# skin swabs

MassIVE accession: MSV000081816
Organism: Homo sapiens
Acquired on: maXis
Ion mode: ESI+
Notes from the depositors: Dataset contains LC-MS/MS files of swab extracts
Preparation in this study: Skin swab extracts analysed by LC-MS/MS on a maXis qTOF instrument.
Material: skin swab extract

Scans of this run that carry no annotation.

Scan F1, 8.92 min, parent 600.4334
561.4030 : 10
559.3797 : 12
503.3482 : 13
487.3207 : 14
427.2956 : 11
407.2995 : 10
348.2712 : 13
347.2795 : 31
301.2113 : 17
289.2370 : 10
272.1935 : 12
243.1751 : 17
233.1715 : 20
231.1961 : 38
214.1538 : 50
179.0112 : 9
175.1293 : 11
173.1531 : 100
117.0903 : 23
115.1112 : 84
101.0946 : 18
99.0778 : 13

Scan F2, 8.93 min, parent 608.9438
608.9423 : 77
606.6976 : 73
606.4749 : 61
600.9281 : 29
550.6038 : 46
549.2876 : 30
534.3939 : 31
447.3091 : 27
441.3068 : 39
419.1178 : 28
378.9624 : 31
371.0999 : 28
369.2534 : 32
341.1994 : 30
291.2182 : 31
285.0143 : 31
273.1627 : 34
254.1832 : 39
233.1729 : 59
206.1407 : 27
115.1106 : 100
99.0788 : 43

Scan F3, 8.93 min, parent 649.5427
649.5366 : 100
647.4899 : 23
623.4144 : 5
612.6198 : 4
555.9043 : 4
507.4688 : 4
480.3776 : 4
479.3780 : 8
427.2866 : 4
343.2216 : 6
337.1071 : 4
333.1922 : 5
310.1895 : 5
281.9818 : 4
261.8808 : 4
233.1775 : 4
228.1143 : 6
227.1967 : 3
196.8652 : 4
188.1169 : 5
175.1429 : 3
157.1205 : 6

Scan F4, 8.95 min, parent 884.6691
884.6649 : 49
882.7110 : 3
882.6384 : 15
881.6381 : 31
881.5081 : 3
870.6401 : 2
691.9759 : 2
689.4580 : 3
618.2686 : 2
545.1362 : 4
443.3277 : 2
435.1935 : 3
425.9900 : 2
379.0440 : 2
377.0086 : 3
341.2103 : 3
271.2304 : 5
255.1496 : 4
228.2022 : 5
227.1982 : 100
226.1747 : 2
225.0431 : 3

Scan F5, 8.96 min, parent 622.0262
622.0303 : 100
620.4745 : 10
619.9480 : 7
619.4360 : 17
601.5124 : 9
540.0129 : 9
539.3222 : 9
519.9752 : 12
480.3669 : 7
479.3719 : 27
468.7874 : 9
369.3736 : 10
331.9620 : 13
311.9416 : 8
290.0130 : 9
274.9283 : 7
247.9969 : 11
229.9248 : 11
227.1974 : 10
131.0702 : 11
118.0940 : 10
117.0880 : 9

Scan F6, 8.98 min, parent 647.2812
645.5759 : 11
645.4126 : 10
644.4958 : 7
611.4291 : 7
603.9994 : 7
554.3790 : 10
520.0118 : 9
491.8730 : 9
483.3463 : 11
480.3764 : 34
479.3696 : 100
446.4160 : 8
405.2788 : 12
391.3286 : 10
310.2844 : 7
309.2774 : 13
230.1099 : 9
228.1194 : 12
176.1274 : 12
175.1282 : 15
173.1134 : 10
153.9975 : 13

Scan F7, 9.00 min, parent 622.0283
622.0275 : 100
618.9331 : 9
585.0934 : 12
541.0102 : 11
523.3870 : 8
495.9880 : 11
480.3672 : 17
479.3736 : 25
410.3189 : 9
393.9608 : 9
291.2663 : 10
290.0054 : 9
240.2312 : 10
233.1732 : 25
231.9292 : 8
228.9721 : 9
222.9894 : 8
174.1161 : 12
173.1544 : 12
117.0904 : 30
115.1110 : 13
115.0726 : 8

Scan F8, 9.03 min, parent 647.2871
644.5907 : 7
623.4127 : 5
612.6049 : 4
604.4343 : 9
583.9789 : 7
511.0419 : 4
480.3787 : 23
479.3695 : 100
479.2914 : 5
425.2659 : 5
407.2111 : 4
356.0620 : 4
272.2119 : 4
272.0290 : 6
251.1932 : 6
233.1792 : 5
223.1673 : 5
208.0601 : 6
199.1683 : 7
187.9107 : 5
173.1490 : 4
118.1099 : 5

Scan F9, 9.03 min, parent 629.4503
619.4404 : 23
486.3440 : 42
445.3051 : 40
430.2903 : 23
429.2977 : 62
371.2395 : 39
355.0715 : 33
347.2779 : 26
330.2386 : 28
289.2351 : 93
267.0147 : 26
255.1583 : 27
243.1780 : 37
233.1697 : 46
231.1895 : 81
228.1229 : 22
214.1534 : 24
174.1572 : 21
173.1543 : 68
117.0892 : 80
115.1091 : 100
101.0938 : 26

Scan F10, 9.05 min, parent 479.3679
479.3619 : 100
477.4022 : 33
477.3057 : 23
471.7034 : 20
438.9389 : 19
436.7769 : 21
420.2320 : 18
354.9735 : 17
352.9646 : 23
351.2530 : 20
327.2021 : 4
326.2930 : 7
307.1020 : 51
281.8039 : 19
228.1172 : 48
178.0149 : 20
135.1134 : 29
112.9984 : 42
105.0383 : 18
98.9824 : 34
81.1037 : 34

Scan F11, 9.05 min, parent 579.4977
579.4921 : 100
577.4703 : 6
576.9006 : 3
576.4451 : 2
576.4075 : 2
564.5878 : 3
563.5439 : 2
536.3660 : 3
531.1392 : 3
517.3155 : 2
464.7370 : 2
441.2926 : 2
421.2259 : 2
419.2417 : 2
371.1813 : 3
370.2790 : 2
331.2008 : 3
326.3619 : 2
298.3379 : 3
251.0428 : 3
227.1995 : 3
101.0647 : 4

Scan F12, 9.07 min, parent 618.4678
540.0145 : 5
309.2319 : 6
291.2151 : 18
291.0248 : 5
283.2646 : 7
233.1761 : 34
231.1912 : 14
228.1190 : 9
176.1351 : 9
175.1296 : 77
174.1540 : 10
173.1514 : 78
173.1156 : 10
157.1188 : 8
156.1389 : 7
119.0829 : 5
117.0896 : 100
116.1180 : 5
115.1097 : 44
115.0731 : 12
101.0924 : 7
99.0792 : 6
